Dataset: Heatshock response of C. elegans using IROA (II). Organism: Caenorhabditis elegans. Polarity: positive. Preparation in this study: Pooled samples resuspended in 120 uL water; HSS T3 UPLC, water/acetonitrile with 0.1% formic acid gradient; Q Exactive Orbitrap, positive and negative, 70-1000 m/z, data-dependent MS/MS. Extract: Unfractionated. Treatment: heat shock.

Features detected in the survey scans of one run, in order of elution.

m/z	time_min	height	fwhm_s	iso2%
608.3921	10.41	2.5e6	36	-
488.3759	10.41	2.0e6	3	-
487.3728	10.41	1.9e6	3	-
489.3791	10.41	1.7e6	3	-
496.3398	10.42	1.2e7	23	-
622.4078	10.42	3.3e6	35	-
636.4234	10.42	2.6e6	35	-
256.2271	10.42	2.6e6	7	-
650.4389	10.42	1.9e6	28	-
652.4184	10.42	1.6e6	32	-
186.1026	10.43	2.2e6	3	-
564.3975	10.44	1.7e7	3	-
563.3942	10.44	9.8e6	4	-
562.3908	10.44	5.4e6	3	-
561.3873	10.44	3.1e6	3	-
554.3638	10.44	2.5e6	3	-
555.3670	10.44	2.4e6	3	-
553.3604	10.44	2.2e6	4	-
560.3843	10.44	1.9e6	3	-
556.3708	10.45	1.8e6	3	-
557.3738	10.45	1.8e6	3	-
981.6109	10.45	1.8e6	3	-
552.3577	10.45	1.7e6	4	-
184.0727	10.45	1.9e6	4	-
119.0816	10.45	1.6e6	1	-
565.3089	10.46	3.4e6	4	-
957.5310	10.46	4.3e6	3	55
867.3706	10.46	3.7e6	6	26
564.3057	10.46	3.1e6	4	-
956.5280	10.46	2.7e6	3	-
982.6151	10.46	2.0e6	3	40
590.3927	10.46	1.8e6	4	-
452.2771	10.46	1.8e6	7	-
268.1091	10.46	1.8e6	5	-
589.3891	10.46	1.8e6	4	-
980.6083	10.46	1.7e6	3	-
94.0482	10.47	4.7e6	3	-
107.0854	10.47	4.2e6	4	-
165.0756	10.47	3.2e6	4	-
853.4031	10.47	2.5e6	3	-
94.1597	10.47	2.3e6	3	-
472.3436	10.47	1.7e6	5	-
147.0650	10.47	1.6e6	4	-
531.2735	10.48	1.5e7	3	8
851.3968	10.48	1.4e7	3	-
397.2008	10.48	7.2e6	4	5
133.0643	10.48	2.4e6	4	-
295.1172	10.48	6.6e6	5	-
299.1485	10.48	4.6e6	4	-
118.0650	10.48	2.7e6	4	-
247.5958	10.49	2.2e6	5	-
852.4003	10.49	8.7e6	3	-
213.1847	10.49	2.0e6	4	-
730.5247	10.49	1.9e6	3	-
473.2635	10.50	2.1e6	5	-
415.2987	10.50	1.7e6	3	-
531.3268	10.50	2.6e6	3	-
530.3237	10.50	2.2e6	3	-
460.2687	10.51	4.8e6	5	6
686.4989	10.51	2.0e6	3	-
602.2802	10.51	1.8e6	4	-
532.3297	10.51	1.6e6	3	-
601.2766	10.51	1.6e6	4	-
476.2767	10.51	2.1e6	3	-
272.2944	10.52	5.8e6	3	-
477.2803	10.52	2.2e6	3	-
102.0338	10.52	8.8e6	5	-
545.2700	10.53	8.8e6	3	-
544.2666	10.53	7.1e6	3	-
546.2733	10.53	5.6e6	3	17
567.3437	10.53	4.0e6	3	-
568.3467	10.53	4.0e6	3	-
566.3404	10.53	3.4e6	3	-
569.3503	10.53	3.0e6	3	-
288.2530	10.53	2.7e6	3	-
565.3371	10.53	2.4e6	3	-
385.3139	10.53	2.3e6	3	-
405.3808	10.53	2.0e6	3	-
384.3104	10.53	2.0e6	3	-
404.3776	10.53	1.7e6	3	-
183.0804	10.53	5.2e6	3	-
497.3432	10.53	3.2e6	23	-
295.1901	10.53	1.6e6	3	-
300.2895	10.54	2.0e6	4	-
537.3877	10.55	3.7e6	3	-
495.3275	10.56	2.6e6	3	-
494.3242	10.56	2.5e6	3	-
536.3844	10.56	2.1e6	3	-
521.3474	10.56	1.9e7	3	-
540.3977	10.56	1.9e7	3	-
539.3944	10.56	1.3e7	3	-
538.3911	10.56	7.8e6	3	-
528.3576	10.56	3.0e6	3	-
517.3344	10.56	2.8e6	3	-
527.3537	10.56	2.6e6	3	-
529.3609	10.56	2.1e6	3	-
530.3642	10.56	2.0e6	3	-
509.3076	10.56	1.8e6	3	-
531.3677	10.56	1.7e6	3	-
520.3455	10.57	8.5e6	3	-
516.3311	10.57	1.8e6	3	-
129.1274	10.58	3.0e6	2	-
129.1275	10.59	3.5e6	2	-
562.3915	10.61	1.7e7	4	-
561.3881	10.61	1.0e7	4	-
554.3647	10.61	8.6e6	4	-
555.3680	10.61	6.4e6	5	-
560.3848	10.61	6.4e6	4	-
556.3714	10.61	6.0e6	4	-
552.3580	10.61	5.4e6	4	-
557.3747	10.61	5.3e6	4	-
559.3814	10.61	5.0e6	5	-
551.3546	10.62	3.0e6	4	-
553.3613	10.63	8.3e6	4	-
209.1536	10.63	7.4e6	4	-
558.3781	10.63	4.9e6	4	-
590.3932	10.63	2.1e6	8	-
588.3866	10.63	2.0e6	7	-
550.3513	10.63	1.8e6	4	-
589.3899	10.64	2.1e6	7	-
506.3247	10.65	2.9e6	4	-
291.1408	10.65	2.0e6	6	-
507.3281	10.66	3.3e6	3	18
102.0339	10.66	7.9e6	2	-
483.3279	10.66	1.8e6	3	-
482.3245	10.66	1.8e6	3	-
543.4079	10.68	6.2e6	3	-
531.3280	10.68	3.5e6	3	23
530.3248	10.68	3.0e6	3	-
518.3244	10.68	1.8e7	3	-
520.3309	10.68	1.2e7	3	12
542.4047	10.68	8.0e6	3	-
541.4017	10.68	7.7e6	3	-
540.3984	10.68	5.9e6	3	-
110.0201	10.68	5.2e6	19	-
539.3951	10.68	3.9e6	3	-
111.0392	10.68	2.4e6	21	-
538.3918	10.68	2.3e6	3	-
266.2607	10.69	2.3e6	3	-
268.2674	10.69	1.4e7	3	-
258.2338	10.69	1.3e7	3	-
267.2640	10.69	6.3e6	3	-
259.2372	10.69	4.6e6	3	-
260.2406	10.69	1.7e6	3	-
496.3401	10.70	1.2e7	6	5
272.2946	10.70	7.1e6	4	-
454.2838	10.70	5.5e6	3	17
332.3158	10.70	4.6e6	4	-
471.3409	10.70	3.7e6	3	-
470.3376	10.70	3.7e6	3	-
469.3343	10.70	3.3e6	3	-
472.3442	10.70	3.1e6	3	-
468.3310	10.70	2.4e6	3	-
452.2771	10.71	1.4e7	3	-
453.2806	10.71	1.1e7	3	-
473.3475	10.71	1.7e6	3	-
283.2772	10.71	2.2e6	3	-
282.2739	10.71	2.0e6	3	-
284.2806	10.71	1.9e6	3	-
437.1934	10.72	6.5e6	3	4
281.1383	10.72	2.9e6	3	-
119.0856	10.72	5.3e6	3	-
135.0804	10.72	1.9e6	4	-
102.0339	10.73	1.1e7	18	-
122.5471	10.73	7.1e6	20	-
167.0128	10.73	5.4e6	19	-
100.0757	10.73	3.4e6	21	-
182.9852	10.73	2.0e6	18	-
111.0203	10.73	1.7e6	20	-
244.2271	10.74	9.2e6	3	-
245.2304	10.74	5.4e6	3	-
246.2338	10.74	2.0e6	3	-
516.3979	10.77	1.5e7	3	-
517.4012	10.77	1.3e7	3	-
515.3946	10.77	1.2e7	3	-
514.3913	10.77	8.6e6	3	-
513.3880	10.77	5.2e6	3	-
512.3846	10.77	3.0e6	3	-
503.3543	10.77	2.5e6	3	-
504.3577	10.77	2.5e6	3	-
104.1070	10.77	2.1e6	20	-
505.3610	10.77	1.7e6	3	-
511.3810	10.77	1.6e6	3	-
306.2638	10.77	1.3e7	3	2
518.4046	10.77	7.5e6	3	-
289.2372	10.77	4.1e6	3	-
258.2792	10.77	3.5e6	7	-
502.3510	10.77	3.1e6	3	-
145.1223	10.77	2.8e6	3	-
517.3096	10.77	2.7e6	3	10
503.2964	10.77	2.7e6	3	-
516.3062	10.77	2.7e6	3	-
213.1849	10.77	2.4e6	3	-
502.2932	10.77	2.4e6	3	-
501.3477	10.77	2.0e6	3	-
504.2996	10.77	1.7e6	3	17
88.0757	10.78	3.4e6	29	-
309.2840	10.78	2.6e6	3	-
310.2873	10.78	2.4e6	3	-
308.2806	10.79	2.6e6	3	-
118.1227	10.80	2.0e6	19	-
200.2009	10.80	1.8e6	13	-
458.3372	10.81	3.0e6	3	-
457.3342	10.81	2.5e6	3	-
459.3408	10.81	2.2e6	3	-
456.3309	10.81	2.0e6	3	-
304.2998	10.81	6.6e6	5	3
227.2005	10.81	6.4e6	3	-
441.2806	10.81	6.1e6	3	15
440.2772	10.81	6.0e6	3	-
569.4239	10.82	9.2e6	3	-
571.4303	10.82	6.7e6	3	-
565.4110	10.82	2.2e6	2	-
544.3401	10.83	1.8e7	3	-
546.3465	10.83	1.6e7	3	16
570.4271	10.83	8.7e6	3	-
568.4207	10.83	7.8e6	3	-
567.4175	10.83	5.5e6	3	-
195.1017	10.84	2.6e6	3	-
199.1693	10.85	6.4e6	4	-
111.1169	10.85	5.4e6	3	-
163.0754	10.85	1.7e6	3	-
484.3308	10.87	1.9e7	3	10
500.3844	10.87	8.4e6	3	-
498.3777	10.87	3.5e6	3	-
503.3944	10.87	1.6e7	3	-
502.3911	10.87	1.5e7	3	-
501.3878	10.87	1.2e7	3	-
504.3978	10.87	1.2e7	3	2
499.3812	10.87	5.3e6	3	-
497.3736	10.87	2.2e6	3	-
415.2115	10.90	1.1e7	4	4
432.2381	10.90	5.9e6	4	4
212.1182	10.90	3.8e6	19	-
118.0863	10.90	2.9e6	18	-
580.3610	10.90	2.2e6	20	-
195.1228	10.90	2.0e6	19	-
437.1935	10.90	2.7e6	3	-
499.3635	10.92	2.5e6	3	-
500.3665	10.92	2.1e6	3	-
478.2931	10.92	4.3e6	3	-
479.2964	10.92	4.3e6	3	-
480.2994	10.92	2.5e6	3	11
498.3600	10.92	2.0e6	3	-
281.2475	10.92	1.8e6	18	-
522.3597	10.94	4.6e6	3	-
521.3579	10.94	1.9e6	2	-
502.2930	10.95	1.7e7	3	-
504.2996	10.95	1.2e7	3	14
524.3686	10.95	9.8e6	4	-
525.3706	10.95	8.7e6	3	-
526.3736	10.95	6.5e6	3	-
523.3637	10.95	6.0e6	3	-
302.2689	10.95	2.0e6	3	-
547.2864	10.96	2.4e6	3	-
546.2835	10.96	2.0e6	3	-
170.0965	10.96	1.4e7	3	-
520.3401	10.98	1.9e7	3	-
522.3460	10.98	1.4e7	3	9
543.4174	10.98	1.2e7	3	-
542.4142	10.98	9.8e6	3	-
541.4109	10.98	6.1e6	3	-
540.4076	10.98	4.0e6	3	-
539.4041	10.98	2.2e6	3	-
565.4106	10.99	1.3e7	4	-
563.4041	10.99	4.3e6	4	-
555.3770	10.99	3.6e6	4	-
559.3905	10.99	2.4e6	4	-
564.4073	11.00	7.2e6	4	-
558.3871	11.00	2.9e6	4	-
562.4006	11.00	2.5e6	4	-
554.3735	11.00	2.5e6	4	-
560.3939	11.00	2.3e6	4	-
561.3973	11.00	2.3e6	4	-
549.3566	11.01	4.7e6	4	-
556.3805	11.01	4.0e6	4	-
557.3836	11.01	3.0e6	4	-
566.3224	11.02	3.5e6	5	-
568.3290	11.02	3.2e6	5	16
508.3401	11.02	2.1e6	3	-
591.4058	11.02	1.9e6	5	-
509.3436	11.02	1.8e6	4	-
292.1487	11.02	1.8e6	4	-
592.4094	11.02	1.8e6	5	-
149.0598	11.04	1.7e6	4	-
496.3400	11.05	1.2e7	8	-
622.4083	11.05	5.5e6	8	10
636.4239	11.05	4.6e6	8	-
608.3926	11.05	4.6e6	8	-
650.4393	11.05	4.2e6	8	11
105.0336	11.05	3.4e6	3	-
664.4550	11.05	2.9e6	8	-
680.4501	11.05	2.7e6	8	-
760.5856	11.05	2.6e6	8	-
786.6011	11.05	2.2e6	8	-
594.3771	11.05	2.2e6	8	-
638.4031	11.05	2.1e6	9	-
652.4185	11.05	2.0e6	29	9
678.4705	11.05	2.0e6	7	-
167.0703	11.05	1.6e6	3	-
259.1904	11.05	1.6e6	3	-
195.1229	11.06	1.9e6	6	-
118.1227	11.07	1.8e6	7	-
533.3434	11.08	4.0e6	3	-
534.3467	11.08	2.5e6	3	13
637.4273	11.08	1.7e6	8	-
532.3400	11.09	3.5e6	3	-
118.0863	11.09	2.7e6	7	-
522.3567	11.09	2.0e6	5	-
311.2999	11.09	2.6e6	3	-
310.2965	11.09	2.4e6	3	-
312.3032	11.09	1.9e6	3	-
480.3003	11.12	1.7e7	3	10
499.3640	11.12	1.7e7	3	-
500.3674	11.12	1.4e7	3	-
498.3608	11.12	1.4e7	3	-
497.3578	11.12	9.5e6	3	-
501.3707	11.12	8.4e6	3	-
496.3548	11.12	4.6e6	3	-
495.3508	11.12	3.5e6	3	-
494.3475	11.12	2.1e6	3	-
101.0959	11.13	2.3e6	1	-
525.3733	11.13	3.5e6	3	-
526.3758	11.13	2.9e6	3	-
382.3177	11.13	2.6e6	3	-
467.2974	11.13	2.3e6	4	-
504.3011	11.14	3.8e6	3	14
503.2976	11.14	5.5e6	3	-
375.2150	11.15	7.6e6	3	9
337.2595	11.15	6.9e6	3	-
502.2948	11.15	4.5e6	3	-
101.0960	11.15	2.8e6	2	-
104.0790	11.15	2.7e6	3	-
163.1332	11.15	1.1e7	3	-
107.0706	11.15	3.9e6	3	-
466.2938	11.15	2.5e6	4	-
89.0599	11.15	2.1e6	3	-
142.1231	11.15	1.9e6	3	-
331.3275	11.16	1.8e6	3	-
330.3236	11.16	1.8e6	3	-
530.3747	11.16	5.2e6	5	-
533.3848	11.16	2.9e6	4	-
535.3911	11.16	2.5e6	4	-
538.4015	11.17	6.1e6	4	-
536.3948	11.17	2.5e6	4	-
534.3884	11.17	2.4e6	4	-
539.4050	11.17	1.1e7	4	-
532.3814	11.17	3.7e6	4	-
528.3684	11.17	2.8e6	4	-
529.3716	11.18	4.6e6	4	-
531.3783	11.18	4.0e6	4	-
537.3983	11.18	3.6e6	4	-
567.4181	11.20	1.9e7	3	-
566.4151	11.20	1.2e7	3	-
565.4125	11.20	6.6e6	3	-
564.4095	11.20	3.2e6	3	-
556.3810	11.20	2.6e6	3	-
555.3776	11.20	2.0e6	3	-
533.4240	11.21	4.6e6	3	-
563.4064	11.21	1.8e6	3	-
558.3881	11.21	1.7e6	3	-
511.3503	11.22	6.8e6	4	-
227.2008	11.22	1.9e6	3	-
510.3470	11.23	1.8e7	3	-
530.4140	11.23	1.3e7	3	-
531.4174	11.23	1.3e7	3	-
529.4107	11.23	1.1e7	3	-
532.4207	11.23	1.0e7	3	-
528.4073	11.23	7.6e6	3	-
527.4039	11.23	5.8e6	3	-
526.4006	11.23	3.8e6	3	-
525.3970	11.23	3.0e6	3	-
512.3538	11.23	2.3e6	3	-
524.3939	11.23	2.1e6	3	-
523.3901	11.23	1.8e6	3	-
580.3610	11.25	1.8e6	14	-
496.3399	11.25	1.2e7	12	11
389.2508	11.25	2.7e6	4	-
282.2831	11.29	1.1e7	3	-
212.1183	11.29	4.6e6	11	-
167.0128	11.29	3.6e6	12	-
131.1067	11.29	2.9e6	3	-
277.2663	11.29	2.7e6	3	-
195.1228	11.29	1.9e6	12	-
103.0754	11.30	1.8e7	3	-
273.2528	11.30	8.7e6	3	-
175.1330	11.30	8.4e6	3	-
315.2141	11.30	6.0e6	3	-
274.2561	11.30	5.9e6	3	-
281.2797	11.30	5.2e6	3	-
275.2596	11.30	4.0e6	3	-
276.2629	11.30	3.7e6	3	-
280.2763	11.30	2.7e6	3	-
278.2696	11.30	2.5e6	3	-
279.2730	11.30	2.3e6	3	-
293.2321	11.30	2.0e6	3	-
277.2374	11.30	1.7e6	3	29
200.2010	11.30	7.0e6	4	-
102.0339	11.31	7.6e6	25	-
281.2475	11.31	1.8e6	10	-
